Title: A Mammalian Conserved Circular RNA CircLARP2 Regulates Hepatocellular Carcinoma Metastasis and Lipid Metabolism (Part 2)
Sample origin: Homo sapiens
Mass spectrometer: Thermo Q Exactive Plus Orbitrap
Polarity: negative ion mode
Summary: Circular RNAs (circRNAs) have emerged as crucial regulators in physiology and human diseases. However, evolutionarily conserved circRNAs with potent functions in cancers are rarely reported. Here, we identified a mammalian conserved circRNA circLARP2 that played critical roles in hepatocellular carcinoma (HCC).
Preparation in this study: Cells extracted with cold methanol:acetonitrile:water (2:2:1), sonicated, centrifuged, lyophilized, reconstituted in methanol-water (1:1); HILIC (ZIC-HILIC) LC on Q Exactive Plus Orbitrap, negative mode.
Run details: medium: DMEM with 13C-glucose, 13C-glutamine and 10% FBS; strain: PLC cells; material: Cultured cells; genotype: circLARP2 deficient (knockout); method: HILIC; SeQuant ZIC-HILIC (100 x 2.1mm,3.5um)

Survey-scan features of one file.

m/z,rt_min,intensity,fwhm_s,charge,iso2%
594.339,5.88,4.2e5,3,1,15
605.376,5.88,3.0e5,3,-,-
466.329,5.88,2.8e5,2,1,-
469.340,5.88,2.4e5,3,-,-
606.379,5.88,2.1e5,2,-,-
665.337,5.88,2.0e5,3,1,-
563.376,5.88,2.0e5,2,-,-
625.342,5.88,1.9e5,2,-,-
611.396,5.88,1.8e5,3,-,-
569.396,5.88,1.8e5,3,-,-
673.363,5.88,1.6e5,2,1,79
477.367,5.88,1.5e5,2,-,-
427.158,5.88,1.5e5,2,-,-
479.373,5.89,1.8e5,2,-,-
677.377,5.89,1.7e5,2,-,-
283.268,5.89,1.4e5,2,-,-
339.215,5.90,3.9e5,3,-,-
662.327,5.90,1.9e5,3,-,-
279.254,5.90,1.5e5,2,-,-
281.261,5.90,1.7e5,2,-,-
384.862,5.91,1.9e5,17,-,-
600.854,5.92,4.4e5,5,-,-
602.849,5.92,1.8e5,4,-,-
550.825,5.92,1.7e5,5,-,-
736.829,5.92,2.2e5,3,-,-
497.396,5.92,1.8e5,2,-,-
714.843,5.92,1.4e5,4,-,-
420.853,5.92,1.4e5,4,-,-
792.860,5.93,1.4e5,4,-,-
724.873,5.94,2.3e5,4,-,-
674.843,5.94,1.9e5,4,-,-
397.894,5.94,1.6e5,5,-,-
199.851,5.94,6.0e5,11,1,-
479.356,5.94,1.4e5,4,-,-
467.315,5.95,7.9e5,4,1,11
601.284,5.95,2.4e5,3,-,-
367.264,5.95,2.4e5,3,-,-
669.272,5.95,1.4e5,4,-,-
475.342,5.96,1.5e5,4,-,-
598.274,5.96,5.5e5,4,1,10
